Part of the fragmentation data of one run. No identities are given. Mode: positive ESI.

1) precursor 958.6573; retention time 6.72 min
strong (>30%): 958.653 349.127 303.122 285.111 331.122 956.644 898.629
medium (5-30%): 406.184 901.602 257.116

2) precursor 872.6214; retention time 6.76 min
strong (>30%): 872.623 323.113 815.566 305.102 812.600 700.470 259.098
medium (5-30%): 277.106 870.605 643.415

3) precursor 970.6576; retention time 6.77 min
strong (>30%): 970.659 910.638 418.187 738.485
medium (5-30%): 911.641 400.177 372.182 326.178 626.365 308.164

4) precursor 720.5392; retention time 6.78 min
strong (>30%): 720.540 608.414 496.291 278.140 609.417 324.146
medium (5-30%): 436.269 548.392 497.292 454.277

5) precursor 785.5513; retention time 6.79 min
strong (>30%): 785.554
weak (<5%): 279.089 672.447 783.577 782.871 353.169 674.452 677.433 781.945 783.207

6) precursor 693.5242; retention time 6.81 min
strong (>30%): 690.501 691.511 693.523 689.498 578.377
medium (5-30%): 577.369 466.247 579.383 411.272 467.245

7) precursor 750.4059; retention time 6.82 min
strong (>30%): 709.378 711.379 710.384
medium (5-30%): 693.352 712.384 695.341 694.354 653.314
weak (<5%): 654.321 631.426

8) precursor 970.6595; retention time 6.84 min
strong (>30%): 970.662 910.639 911.649 738.494
medium (5-30%): 418.188 308.164 326.177 372.182 354.171 400.175

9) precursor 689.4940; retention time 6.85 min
strong (>30%): 689.497 577.371
medium (5-30%): 465.246 578.369 579.387
weak (<5%): 353.121 467.260 580.378 466.255 365.209

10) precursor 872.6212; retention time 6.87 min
strong (>30%): 872.626 323.115 815.570 305.103 812.601
medium (5-30%): 277.108 287.094 870.612 700.480 760.504

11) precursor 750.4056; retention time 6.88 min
strong (>30%): 709.378 711.381 710.384 693.352
medium (5-30%): 695.346 694.354 712.381 653.310
weak (<5%): 654.313 713.381

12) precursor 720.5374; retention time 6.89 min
strong (>30%): 720.537 608.416 609.412 450.283 324.144
medium (5-30%): 562.418 496.295 384.166 288.129 260.134

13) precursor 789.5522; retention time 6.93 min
strong (>30%): 789.553
medium (5-30%): 729.530 279.088 617.402 730.531 677.424 786.584 505.276 297.098 618.404

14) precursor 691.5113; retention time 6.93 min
strong (>30%): 691.513 689.498
medium (5-30%): 577.369 579.385 465.247 578.376 580.390 467.266
weak (<5%): 466.251 449.255

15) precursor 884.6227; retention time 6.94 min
strong (>30%): 884.623 712.475
medium (5-30%): 600.348 824.603 374.160 825.600 772.497 713.477 328.153 302.176

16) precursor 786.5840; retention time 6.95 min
strong (>30%): 729.528 279.087 786.587 617.402 505.275 677.423
medium (5-30%): 297.099 674.461 730.531 784.574

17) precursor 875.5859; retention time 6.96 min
strong (>30%): 323.114 287.094 259.097 875.591 305.104 815.564 245.081
medium (5-30%): 816.575 324.117 872.619

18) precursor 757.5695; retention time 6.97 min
strong (>30%): 757.572
medium (5-30%): 645.447 432.231 691.511 431.254 515.386 516.385 647.449 689.503 646.440

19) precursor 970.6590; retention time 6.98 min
strong (>30%): 970.654 911.654 910.640 354.169 326.179 418.184
medium (5-30%): 912.661 738.483 308.160 850.601

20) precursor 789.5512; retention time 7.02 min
strong (>30%): 789.550 279.088 729.528
medium (5-30%): 297.097 617.400 261.078 730.532 677.424 505.277 786.583

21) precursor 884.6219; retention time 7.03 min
strong (>30%): 884.623 824.602 712.474
medium (5-30%): 600.351 374.162 825.601 772.497 713.478 601.355 488.225

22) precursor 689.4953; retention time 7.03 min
strong (>30%): 689.496 577.370
medium (5-30%): 578.375 465.246 579.382 466.253 403.248
weak (<5%): 353.122 467.256 447.232

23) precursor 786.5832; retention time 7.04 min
strong (>30%): 279.088 729.527 297.098 617.402
medium (5-30%): 261.078 505.277 786.582 677.425 784.567 233.085

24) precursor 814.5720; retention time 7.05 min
strong (>30%): 814.573
weak (<5%): 150.127 812.633 151.133 297.107 279.090 520.276 707.485 465.280 811.610

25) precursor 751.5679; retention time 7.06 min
strong (>30%): 751.572
medium (5-30%): 469.310 711.384 693.386 710.379 331.152 471.308 709.383 411.262 427.278

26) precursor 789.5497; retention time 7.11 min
strong (>30%): 789.551 279.089 297.098 729.529
medium (5-30%): 617.403 505.281 261.078 677.420 730.531 233.085

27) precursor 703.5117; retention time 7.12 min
strong (>30%): 703.512 591.387
medium (5-30%): 592.388 479.259
weak (<5%): 461.252 480.266 367.135 593.390

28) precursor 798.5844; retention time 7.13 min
strong (>30%): 798.586 686.460
medium (5-30%): 574.333 687.464 462.209 795.595 556.321 575.338 444.196
weak (<5%): 150.127

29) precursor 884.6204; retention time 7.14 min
strong (>30%): 884.624 712.482
medium (5-30%): 374.158 824.603 600.345 328.155 825.599 772.503 488.222 601.358

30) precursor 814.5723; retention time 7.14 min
strong (>30%): 814.572
medium (5-30%): 150.128
weak (<5%): 151.130 226.959 136.114 272.200 811.664 703.508 671.319 793.221

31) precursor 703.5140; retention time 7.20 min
strong (>30%): 703.516 591.386
medium (5-30%): 479.261 592.390
weak (<5%): 480.266 367.136 322.166 286.147 461.250 593.394

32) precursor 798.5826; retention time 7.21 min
strong (>30%): 798.584 686.455
medium (5-30%): 574.328 687.459 575.334 462.210
weak (<5%): 463.208 444.202 688.457 518.265

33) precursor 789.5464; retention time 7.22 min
strong (>30%): 789.551 279.085 729.524
medium (5-30%): 297.095 617.394 233.078 505.269 730.534 548.389 393.138

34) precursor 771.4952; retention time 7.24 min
strong (>30%): 703.509 704.514
medium (5-30%): 591.387 592.390 705.520 479.257
weak (<5%): 480.251 403.245 400.279

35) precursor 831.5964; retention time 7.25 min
strong (>30%): 150.128 831.596
medium (5-30%): 719.468 720.479 607.348 589.336 608.352 477.215
weak (<5%): 702.475 701.443

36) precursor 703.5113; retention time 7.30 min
strong (>30%): 703.512 591.386
medium (5-30%): 322.165 592.393 286.146 350.160 479.258 304.158 434.291
weak (<5%): 462.282

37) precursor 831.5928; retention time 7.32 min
strong (>30%): 831.595 719.471
medium (5-30%): 150.130 607.345 495.217 720.479 589.328 701.461 164.147
weak (<5%): 391.278

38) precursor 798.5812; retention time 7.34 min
strong (>30%): 136.113
medium (5-30%): 137.117 798.586
weak (<5%): 121.088 686.450

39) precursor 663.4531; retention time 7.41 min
strong (>30%): 495.262 439.199 551.324 383.138
medium (5-30%): 496.264 440.203 552.330 607.386 327.076 384.141

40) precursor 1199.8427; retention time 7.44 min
strong (>30%): 537.393 685.438
medium (5-30%): 538.397 686.440 539.395 687.450

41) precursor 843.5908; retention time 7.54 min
strong (>30%): 843.595
medium (5-30%): 841.642
weak (<5%): 226.953 608.375 730.923 840.629 178.155 279.217 663.458 841.172

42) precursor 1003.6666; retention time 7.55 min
strong (>30%): 1003.669 377.123 943.655 303.125
medium (5-30%): 359.115 1000.708 1001.723 313.110 285.109 944.655

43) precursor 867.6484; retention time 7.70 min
strong (>30%): 867.653
medium (5-30%): 585.388 527.339 586.401
weak (<5%): 685.439 864.110 158.959 686.433 587.389 543.333

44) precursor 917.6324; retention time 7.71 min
strong (>30%): 917.635 633.349
medium (5-30%): 915.680 857.615 914.683 745.485 305.099 805.514 858.609 746.497

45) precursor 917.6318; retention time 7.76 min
strong (>30%): 917.634 857.608
medium (5-30%): 745.486 858.614 351.108 633.364 915.669 914.664 259.095 859.618

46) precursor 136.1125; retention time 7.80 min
strong (>30%): 136.110
medium (5-30%): 121.088 134.093
weak (<5%): 120.081

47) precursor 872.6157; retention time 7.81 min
strong (>30%): 872.616
medium (5-30%): 212.120 870.599
weak (<5%): 838.208 868.656 869.673 691.687 867.231 805.577

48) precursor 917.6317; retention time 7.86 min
strong (>30%): 917.636 857.611 745.487
medium (5-30%): 633.360 351.109 858.616 914.672 333.098 746.488 915.670

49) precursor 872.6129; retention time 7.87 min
strong (>30%): 872.616
weak (<5%): 212.123 852.253 568.454 819.596 870.073 868.646 869.823 869.618

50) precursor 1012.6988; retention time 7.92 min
strong (>30%): 1012.703 952.674 349.126 670.437
medium (5-30%): 406.177 728.437 894.680 314.176 360.181 782.559

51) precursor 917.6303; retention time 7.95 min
strong (>30%): 917.635 857.613
medium (5-30%): 351.107 311.111 745.482 633.351 333.099 305.103 287.095 259.096

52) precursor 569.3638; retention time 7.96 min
strong (>30%): 569.362
medium (5-30%): 158.964 226.951 567.470 503.481

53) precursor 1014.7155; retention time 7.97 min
strong (>30%): 1014.720 1012.709 303.123 558.297 406.181 349.131 954.703 670.431
medium (5-30%): 730.450 321.135

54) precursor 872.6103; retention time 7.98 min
strong (>30%): 872.619
medium (5-30%): 213.127 870.608 695.970 212.128 598.398
weak (<5%): 531.029 802.578 676.516 805.557

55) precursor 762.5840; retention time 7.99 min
strong (>30%): 762.584 650.466 494.348
medium (5-30%): 418.256 538.341 492.328 651.465 495.350 306.133 448.344

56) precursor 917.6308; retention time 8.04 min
strong (>30%): 917.632 857.609 305.101 633.361 351.106 287.091
medium (5-30%): 333.096 858.612 293.171 746.472

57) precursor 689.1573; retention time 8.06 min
strong (>30%): 689.159
medium (5-30%): 686.439 360.026 299.062 357.075 361.023 359.030 227.045 149.045
weak (<5%): 342.029

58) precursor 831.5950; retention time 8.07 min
strong (>30%): 831.595
medium (5-30%): 719.465 607.344 720.472 495.217
weak (<5%): 608.367 721.488 496.221 589.330 226.948

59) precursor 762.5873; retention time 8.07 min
strong (>30%): 762.588 650.457 651.466 538.343
medium (5-30%): 306.133 288.124 380.207 604.454 324.142 260.127

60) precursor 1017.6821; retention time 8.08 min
strong (>30%): 349.127 1017.689 285.111 303.124 1015.731 331.116 367.139 957.667 257.118 350.133

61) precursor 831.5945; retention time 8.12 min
strong (>30%): 831.598 719.472
medium (5-30%): 607.345 720.472 608.342 495.216
weak (<5%): 533.273 551.283 663.408 589.333

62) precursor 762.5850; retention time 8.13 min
strong (>30%): 762.589 650.465 538.338 651.472
medium (5-30%): 426.207 539.340 380.204 494.346 260.130 362.200

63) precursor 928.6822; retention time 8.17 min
strong (>30%): 928.684 926.675
medium (5-30%): 756.534 868.657 644.427 925.693 814.550 643.440 702.426 759.507

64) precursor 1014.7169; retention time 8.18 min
strong (>30%): 1014.720 670.437 349.128 303.128 406.183 285.109 388.174 842.580
medium (5-30%): 954.701 957.684

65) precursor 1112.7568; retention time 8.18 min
strong (>30%): 1112.761
medium (5-30%): 352.192 398.196 1052.734 992.717 881.585 334.184 416.216 1053.755 444.209

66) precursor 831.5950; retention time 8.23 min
strong (>30%): 831.596
medium (5-30%): 719.469 607.347 720.472 663.404 495.218
weak (<5%): 608.350 589.336 721.477 533.269

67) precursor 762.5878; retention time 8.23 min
strong (>30%): 762.589 650.462 538.336 651.465
medium (5-30%): 494.347 306.134 492.330 260.129 493.334 336.220

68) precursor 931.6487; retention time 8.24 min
strong (>30%): 931.652 323.112 928.689 871.630 305.105 929.690 259.100 277.107 872.633 759.503

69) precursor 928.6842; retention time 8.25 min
strong (>30%): 926.674 928.688 305.103 323.111 868.662 759.495 871.631
medium (5-30%): 756.535 647.379 532.289

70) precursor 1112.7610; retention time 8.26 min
strong (>30%): 1112.758 880.595
medium (5-30%): 416.212 1052.735 352.188 398.190 444.197 380.185 334.176 306.186

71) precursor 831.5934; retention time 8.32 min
strong (>30%): 831.596
medium (5-30%): 719.468 607.345 720.481 608.349 267.093
weak (<5%): 533.271 589.339 721.482 495.212

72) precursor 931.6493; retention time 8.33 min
strong (>30%): 931.652 928.680 871.625 305.101 323.113 259.098 929.686 759.500 287.092
medium (5-30%): 868.658

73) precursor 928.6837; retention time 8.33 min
strong (>30%): 928.684 926.669 323.114 868.660 305.104 871.630 756.532
medium (5-30%): 644.412 869.661 259.096

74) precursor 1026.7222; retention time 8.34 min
strong (>30%): 1026.721 418.194 400.178 966.710 683.431 354.170 794.553 372.179 682.433
medium (5-30%): 570.301

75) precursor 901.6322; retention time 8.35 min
strong (>30%): 901.640
medium (5-30%): 831.597 832.596
weak (<5%): 833.606 769.169 362.303 899.678

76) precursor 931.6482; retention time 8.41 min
strong (>30%): 931.655 323.115 871.630 929.688 305.105
medium (5-30%): 928.687 277.108 699.480 259.098 759.506

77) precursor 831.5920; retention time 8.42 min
strong (>30%): 831.598 719.475
medium (5-30%): 720.477 607.345 589.335 608.344 721.481
weak (<5%): 335.221 547.336 477.212

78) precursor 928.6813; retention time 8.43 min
strong (>30%): 928.685 871.632 323.115 756.534
medium (5-30%): 259.096 587.356 699.475 759.497 287.097 305.103

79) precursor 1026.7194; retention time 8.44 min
strong (>30%): 1026.728 966.697
medium (5-30%): 326.176 967.700 418.185 400.173 682.438 854.583 372.182 354.170

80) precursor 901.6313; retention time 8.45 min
strong (>30%): 901.643
medium (5-30%): 831.601 832.608 833.598 834.611
weak (<5%): 797.790 105.059 880.682 899.649

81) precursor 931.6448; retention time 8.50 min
strong (>30%): 323.114 928.685 305.103 871.633 929.685 259.103 287.090 759.499 872.632 277.108

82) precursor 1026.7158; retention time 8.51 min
strong (>30%): 1026.728 966.700 682.427 418.185
medium (5-30%): 794.559 354.169 967.705 400.178 968.724 854.574

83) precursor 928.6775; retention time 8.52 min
strong (>30%): 928.686 323.112 756.534 305.105 926.676 871.628 644.414 259.096 868.663 699.485

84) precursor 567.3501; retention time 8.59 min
strong (>30%): 567.353 565.422
medium (5-30%): 226.955 158.965 564.535 526.401 270.299

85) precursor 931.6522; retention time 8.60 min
strong (>30%): 323.110 931.657 928.685 929.681 305.099 277.107 259.096 871.623 759.504
medium (5-30%): 868.661

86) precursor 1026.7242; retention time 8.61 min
strong (>30%): 1026.724 966.699
medium (5-30%): 967.705 372.179 400.174 326.178 418.185 794.558 854.576 683.438

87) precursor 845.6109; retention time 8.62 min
strong (>30%): 845.612 733.486 734.501
medium (5-30%): 842.645 843.650 621.363 604.452 730.526 785.587 561.342

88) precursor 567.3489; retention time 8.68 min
strong (>30%): 567.353 565.424
weak (<5%): 158.961 399.151

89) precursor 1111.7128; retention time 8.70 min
strong (>30%): 567.348 568.352
medium (5-30%): 565.427 569.351 570.345 566.426
weak (<5%): 444.204

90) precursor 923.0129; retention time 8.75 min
strong (>30%): 923.014 789.988 677.977 565.963
medium (5-30%): 321.930 433.947 657.969 566.953 453.949 545.959

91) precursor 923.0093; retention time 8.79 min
strong (>30%): 789.991 923.015 677.981 565.966 321.930
medium (5-30%): 453.947 319.936 657.966 341.939 545.958

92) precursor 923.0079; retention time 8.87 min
strong (>30%): 789.985 923.013 677.974
medium (5-30%): 565.961 321.929 319.932 433.938 453.941 566.952 790.986

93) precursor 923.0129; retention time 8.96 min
strong (>30%): 789.988 923.013 677.973 565.959
medium (5-30%): 321.929 791.001 453.948 545.950 433.944 678.977

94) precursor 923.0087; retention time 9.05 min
strong (>30%): 789.989 923.014 677.976 565.962 321.930
medium (5-30%): 453.949 678.966 545.956 433.936 657.969

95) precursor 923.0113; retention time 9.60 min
strong (>30%): 923.012 789.987 677.977 565.960
medium (5-30%): 321.932 319.931 453.952 545.950 790.989 657.965

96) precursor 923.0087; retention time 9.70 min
strong (>30%): 923.007 789.985 677.975 565.958
medium (5-30%): 321.929 453.943 678.967 790.997 657.961 545.959

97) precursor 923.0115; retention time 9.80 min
strong (>30%): 923.015 789.991 677.978
medium (5-30%): 565.960 321.928 545.953 790.996 453.947 319.933 433.942

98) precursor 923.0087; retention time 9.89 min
strong (>30%): 923.013 789.988 677.976 565.960
medium (5-30%): 321.931 453.945 678.974 545.955 790.991 563.966

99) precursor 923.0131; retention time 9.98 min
strong (>30%): 789.992 923.012 677.978 565.958
medium (5-30%): 321.930 678.978 453.949 790.988 433.944 319.937

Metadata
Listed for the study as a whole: unidentified soil organisms, unidentified plant colonizing microorganisms
MS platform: micrOTOF-Q II
Preparation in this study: Swabs soaked in ethyl acetate used to sample plant surfaces and soil; extracts analysed by LC-MS on a micrOTOF-Q II.
Run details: extract: ethyl acetate
Title: Tomato Plant 3D Swabs with controls
